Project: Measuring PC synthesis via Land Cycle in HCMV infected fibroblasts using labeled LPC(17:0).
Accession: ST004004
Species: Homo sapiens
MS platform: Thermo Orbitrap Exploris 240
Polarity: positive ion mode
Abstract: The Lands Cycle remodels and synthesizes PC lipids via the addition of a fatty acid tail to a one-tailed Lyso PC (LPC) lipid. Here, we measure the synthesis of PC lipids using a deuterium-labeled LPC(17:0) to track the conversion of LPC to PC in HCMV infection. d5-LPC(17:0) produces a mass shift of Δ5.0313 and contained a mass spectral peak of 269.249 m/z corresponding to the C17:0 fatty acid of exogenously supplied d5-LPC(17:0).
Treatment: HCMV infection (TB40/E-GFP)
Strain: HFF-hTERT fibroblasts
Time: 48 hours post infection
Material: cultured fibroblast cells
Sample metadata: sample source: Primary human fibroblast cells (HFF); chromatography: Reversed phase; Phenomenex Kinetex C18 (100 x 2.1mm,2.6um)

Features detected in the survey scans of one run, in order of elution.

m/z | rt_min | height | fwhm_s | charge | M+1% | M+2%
661.617 | 9.91 | 5.7e4 | 22 | - | - | -
687.677 | 9.91 | 5.4e4 | 5 | - | - | -
724.718 | 9.92 | 9.9e4 | 5 | 1 | 48 | -
696.650 | 9.92 | 9.2e4 | 7 | 1 | 70 | -
473.469 | 9.94 | 7.5e4 | 4 | - | - | -
680.692 | 9.94 | 6.6e4 | 4 | - | - | -
451.487 | 9.95 | 7.1e4 | 4 | - | - | -
926.757 | 9.99 | 2.7e5 | 14 | 1 | 58 | -
724.646 | 9.99 | 7.3e4 | 7 | - | - | -
1416.990 | 10.01 | 8.2e4 | 12 | 1 | 96 | -
722.667 | 10.02 | 8.0e4 | 5 | 1 | 48 | -
679.603 | 10.11 | 2.3e5 | 5 | 1 | 45 | 17
780.724 | 10.12 | 9.1e4 | 4 | 1 | 51 | -
766.708 | 10.12 | 7.2e4 | 7 | - | - | -
687.677 | 10.12 | 7.1e4 | 5 | 1 | 70 | -
1443.006 | 10.12 | 6.4e4 | 10 | 1 | 96 | -
369.352 | 10.14 | 7.2e4 | 8 | - | - | -
738.734 | 10.14 | 5.3e4 | 4 | 1 | 56 | -
810.755 | 10.17 | 5.6e5 | 6 | 1 | 59 | 13
731.616 | 10.17 | 2.1e5 | 5 | 1 | 50 | 13
383.331 | 10.17 | 8.8e4 | 5 | 1 | 28 | -
728.667 | 10.18 | 1.2e5 | 6 | - | - | -
1129.316 | 10.19 | 4.7e5 | 4 | 1 | 91 | 59
796.739 | 10.19 | 1.3e5 | 6 | 1 | 48 | -
969.836 | 10.19 | 6.7e4 | 10 | - | - | -
632.538 | 10.19 | 6.7e4 | 3 | - | - | -
1397.946 | 10.19 | 5.3e4 | 13 | 1 | 63 | -
1128.316 | 10.20 | 3.8e5 | 4 | - | - | -
1446.947 | 10.22 | 7.7e4 | 9 | 1 | 68 | -
630.618 | 10.23 | 7.1e4 | 5 | 1 | 37 | -
1424.965 | 10.24 | 1.7e5 | 10 | 1 | 47 | -
1401.979 | 10.24 | 5.7e4 | 8 | 1 | 76 | -
1419.006 | 10.27 | 3.1e5 | 9 | 1 | 79 | 33
1423.961 | 10.27 | 1.8e5 | 10 | - | - | -
1445.944 | 10.27 | 6.8e4 | 11 | - | - | -
782.760 | 10.34 | 1.3e5 | 4 | 1 | 42 | -
698.666 | 10.34 | 1.1e5 | 4 | 1 | 48 | -
703.621 | 10.34 | 8.2e4 | 5 | 1 | 42 | -
537.488 | 10.34 | 7.8e4 | 5 | - | - | -
731.616 | 10.35 | 4.1e5 | 4 | 1 | 46 | 10
768.708 | 10.35 | 1.9e5 | 4 | 1 | 51 | 21
902.755 | 10.35 | 6.5e4 | 17 | 1 | 57 | -
796.739 | 10.36 | 3.1e5 | 6 | 1 | 55 | 14
753.673 | 10.36 | 7.4e4 | 4 | - | - | -
663.630 | 10.36 | 7.2e4 | 4 | 1 | 44 | -
1445.022 | 10.37 | 2.5e5 | 9 | 1 | 83 | 49
928.773 | 10.37 | 1.4e5 | 15 | - | - | -
1449.977 | 10.37 | 1.2e5 | 8 | 1 | 79 | -
724.681 | 10.37 | 1.1e5 | 7 | 1 | 48 | -
808.775 | 10.37 | 8.5e4 | 7 | 1 | 62 | -
1469.021 | 10.37 | 6.4e4 | 8 | 1 | 66 | -
752.750 | 10.38 | 7.4e4 | 5 | 1 | 65 | -
1471.958 | 10.40 | 5.2e4 | 10 | 1 | 85 | -
713.648 | 10.41 | 1.0e5 | 9 | - | - | -
1433.022 | 10.41 | 6.6e4 | 10 | - | - | -
955.792 | 10.41 | 6.2e4 | 12 | - | - | -
513.843 | 10.42 | 5.8e4 | 9 | - | - | -
729.637 | 10.42 | 5.3e4 | 7 | - | - | -
954.788 | 10.44 | 8.0e4 | 14 | - | - | -
1434.025 | 10.44 | 6.6e4 | 7 | 1 | 47 | -
594.360 | 10.44 | 5.6e4 | 3 | - | - | -
890.840 | 10.45 | 5.2e4 | 4 | 1 | 76 | -
479.519 | 10.47 | 9.4e4 | 5 | 1 | 36 | -
929.776 | 10.48 | 7.8e4 | 16 | - | - | -
501.501 | 10.48 | 6.9e4 | 4 | - | - | -
750.697 | 10.48 | 6.4e4 | 4 | - | - | -
1202.334 | 10.49 | 3.3e5 | 4 | 1 | 112 | -
1471.036 | 10.49 | 1.2e5 | 8 | 1 | 82 | -
1475.989 | 10.49 | 7.5e4 | 15 | 1 | 73 | -
1425.976 | 10.51 | 6.6e4 | 10 | - | - | -
1422.026 | 10.52 | 8.9e4 | 11 | 1 | 50 | -
896.748 | 10.54 | 1.7e5 | 4 | 1 | 62 | 22
812.655 | 10.55 | 2.1e5 | 4 | 1 | 64 | 17
1426.980 | 10.55 | 6.2e4 | 10 | - | - | -
817.610 | 10.55 | 5.6e4 | 3 | 1 | 47 | -
1421.020 | 10.57 | 1.1e5 | 9 | - | - | -
1447.037 | 10.60 | 3.3e5 | 9 | 1 | 91 | 45
1451.992 | 10.60 | 2.1e5 | 9 | 1 | 79 | 44
1430.011 | 10.60 | 5.6e4 | 11 | 1 | 112 | 64
1473.975 | 10.61 | 8.6e4 | 10 | 1 | 89 | -
681.582 | 10.61 | 5.2e4 | 5 | 1 | 47 | -
660.570 | 10.66 | 1.3e5 | 4 | 1 | 45 | 29
1495.957 | 10.66 | 6.5e4 | 10 | - | - | -
665.525 | 10.66 | 6.1e4 | 4 | 1 | 47 | -
744.663 | 10.67 | 9.6e4 | 4 | 1 | 49 | 33
839.789 | 10.68 | 1.9e5 | 4 | - | - | -
533.529 | 10.68 | 6.2e4 | 5 | 1 | 37 | -
1479.011 | 10.72 | 8.4e4 | 8 | - | - | -
1473.052 | 10.73 | 1.4e5 | 9 | 1 | 95 | -
1478.007 | 10.77 | 1.0e5 | 8 | - | - | -
1277.354 | 10.78 | 3.4e5 | 4 | 1 | 90 | 73
1276.353 | 10.78 | 2.3e5 | 4 | - | - | -
726.697 | 10.78 | 8.5e4 | 4 | 1 | 55 | -
810.791 | 10.79 | 6.7e4 | 4 | 1 | 65 | -
838.786 | 10.80 | 4.8e5 | 5 | 1 | 58 | 20
1423.037 | 10.80 | 6.9e4 | 10 | 1 | 79 | 37
731.653 | 10.80 | 6.8e4 | 4 | 1 | 43 | -
1461.054 | 10.80 | 5.2e4 | 5 | 1 | 91 | -
759.648 | 10.81 | 1.6e5 | 6 | 1 | 57 | 11
796.739 | 10.81 | 6.9e4 | 6 | 1 | 80 | -
740.676 | 10.85 | 1.4e5 | 8 | 1 | 55 | -
824.770 | 10.86 | 1.4e5 | 7 | 1 | 62 | -
918.872 | 10.87 | 6.2e4 | 4 | - | - | -
1450.054 | 10.87 | 5.9e4 | 11 | 1 | 46 | -
766.692 | 10.95 | 1.3e5 | 8 | 1 | 49 | -
976.832 | 10.95 | 8.2e4 | 11 | 1 | 81 | -
897.694 | 10.95 | 5.3e4 | 6 | 1 | 61 | -
892.739 | 10.97 | 1.6e5 | 6 | 1 | 55 | -
850.786 | 10.97 | 1.1e5 | 8 | 1 | 68 | -
1475.067 | 10.97 | 1.0e5 | 11 | 1 | 94 | 51
1480.024 | 10.98 | 7.2e4 | 9 | 1 | 70 | 51
1351.373 | 11.06 | 2.6e5 | 4 | 1 | 109 | 74
1350.372 | 11.07 | 1.7e5 | 4 | - | - | -
792.708 | 11.07 | 1.4e5 | 9 | 1 | 44 | -
876.801 | 11.12 | 1.2e5 | 9 | 1 | 75 | -
864.802 | 11.16 | 1.4e5 | 4 | 1 | 44 | -
529.414 | 11.16 | 5.2e4 | 19 | - | - | -
780.708 | 11.19 | 1.1e5 | 7 | - | - | -
902.817 | 11.19 | 9.1e4 | 15 | 1 | 71 | -
918.812 | 11.19 | 6.5e4 | 6 | 1 | 52 | -
819.727 | 11.19 | 5.8e4 | 13 | - | - | -
899.710 | 11.24 | 3.9e5 | 5 | 1 | 59 | 21
965.837 | 11.24 | 1.5e5 | 2 | - | - | -
936.803 | 11.24 | 1.3e5 | 3 | 1 | 73 | -
818.723 | 11.24 | 7.6e4 | 16 | - | - | -
915.684 | 11.24 | 5.5e4 | 6 | 1 | 47 | -
921.765 | 11.24 | 5.3e4 | 4 | - | - | -
782.723 | 11.27 | 3.1e5 | 8 | 1 | 56 | 17
866.817 | 11.27 | 1.9e5 | 6 | 1 | 56 | 25
787.678 | 11.27 | 8.2e4 | 5 | 1 | 43 | -
885.673 | 11.29 | 4.6e5 | 4 | 1 | 67 | 21
863.691 | 11.29 | 2.2e5 | 4 | 1 | 81 | 31
768.708 | 11.30 | 4.8e5 | 4 | 1 | 54 | 15
950.795 | 11.30 | 3.1e5 | 4 | 1 | 82 | 23
922.765 | 11.30 | 1.8e5 | 5 | 1 | 77 | 32
907.729 | 11.30 | 1.5e5 | 4 | 1 | 68 | -
773.663 | 11.30 | 1.3e5 | 4 | 1 | 74 | -
936.777 | 11.30 | 8.6e4 | 4 | - | - | -
811.758 | 11.30 | 6.5e4 | 7 | - | - | -
901.648 | 11.30 | 5.9e4 | 4 | 1 | 55 | -
852.801 | 11.31 | 4.6e5 | 4 | 1 | 61 | 22
838.786 | 11.31 | 1.3e5 | 4 | 1 | 66 | -
844.739 | 11.31 | 8.6e4 | 7 | - | - | -
806.724 | 11.31 | 8.0e4 | 9 | 1 | 66 | -
532.363 | 11.31 | 5.4e4 | 23 | - | - | -
929.836 | 11.31 | 5.3e4 | 20 | - | - | -
1425.391 | 11.33 | 2.0e5 | 5 | 1 | 104 | 85
1424.391 | 11.33 | 1.4e5 | 4 | - | - | -
306.277 | 11.35 | 7.3e4 | 35 | - | - | -
720.666 | 11.35 | 6.2e4 | 6 | 1 | 68 | -
369.352 | 11.37 | 1.1e5 | 6 | - | - | -
617.527 | 11.37 | 8.6e4 | 5 | 1 | 64 | -
864.802 | 11.39 | 1.4e5 | 8 | 1 | 70 | -
799.679 | 11.40 | 2.2e5 | 6 | 1 | 57 | 16
836.770 | 11.42 | 5.2e4 | 8 | - | - | -
868.739 | 11.43 | 9.1e4 | 5 | 1 | 79 | -
940.830 | 11.46 | 1.9e5 | 4 | 1 | 47 | -
415.211 | 11.46 | 5.8e4 | 8 | - | - | -
472.436 | 11.46 | 5.1e4 | 5 | - | - | -
954.848 | 11.47 | 5.7e5 | 5 | 1 | 72 | -
875.710 | 11.47 | 2.1e5 | 6 | 1 | 60 | -
488.301 | 11.47 | 8.3e4 | 21 | - | - | -
912.801 | 11.48 | 8.1e4 | 5 | 1 | 52 | -
825.694 | 11.51 | 2.1e5 | 9 | 1 | 67 | -
845.742 | 11.51 | 5.6e4 | 6 | - | - | -
938.817 | 11.52 | 4.1e5 | 6 | 1 | 62 | -
923.781 | 11.52 | 2.5e5 | 6 | 1 | 60 | 29
917.699 | 11.52 | 2.3e5 | 7 | 1 | 58 | 26
866.817 | 11.52 | 2.1e5 | 7 | 1 | 63 | -
783.726 | 11.52 | 2.0e5 | 9 | - | - | -
952.832 | 11.52 | 1.8e5 | 10 | 1 | 77 | -
890.817 | 11.52 | 1.4e5 | 7 | 1 | 80 | -
862.786 | 11.52 | 9.6e4 | 6 | 1 | 43 | -
928.832 | 11.52 | 8.4e4 | 7 | - | - | -
787.679 | 11.52 | 5.6e4 | 4 | - | - | -
447.347 | 11.57 | 6.2e4 | 13 | - | - | -
381.298 | 11.57 | 5.1e4 | 100 | - | - | -
772.697 | 11.58 | 6.0e5 | 4 | 1 | 59 | 20
688.603 | 11.58 | 4.9e5 | 4 | 1 | 55 | 14
693.558 | 11.58 | 3.4e5 | 4 | 1 | 50 | 17
758.681 | 11.58 | 1.0e5 | 4 | 1 | 69 | -
730.650 | 11.58 | 6.4e4 | 6 | - | - | -
924.838 | 11.59 | 6.5e4 | 9 | - | - | -
1498.410 | 11.61 | 1.0e5 | 4 | 1 | 146 | -
846.755 | 11.62 | 5.7e5 | 10 | 1 | 53 | -
808.739 | 11.62 | 3.4e5 | 7 | 1 | 58 | -
892.833 | 11.62 | 2.8e5 | 7 | 1 | 56 | -
851.710 | 11.62 | 1.5e5 | 9 | 1 | 67 | -
920.770 | 11.62 | 9.5e4 | 8 | 1 | 65 | -
813.694 | 11.63 | 8.8e4 | 8 | - | - | -
814.698 | 11.63 | 7.8e4 | 4 | 1 | 50 | -
643.543 | 11.66 | 4.8e5 | 4 | 1 | 41 | 11
638.588 | 11.66 | 1.0e5 | 4 | 1 | 60 | -
930.848 | 11.67 | 4.4e5 | 9 | 1 | 73 | -
722.681 | 11.67 | 4.2e5 | 4 | 1 | 53 | 11
669.558 | 11.67 | 2.4e5 | 6 | 1 | 56 | -
1004.864 | 11.67 | 6.7e4 | 8 | 1 | 75 | -
497.382 | 11.67 | 6.7e4 | 69 | - | - | -
888.802 | 11.67 | 6.1e4 | 11 | - | - | -
659.516 | 11.67 | 5.7e4 | 4 | - | - | -
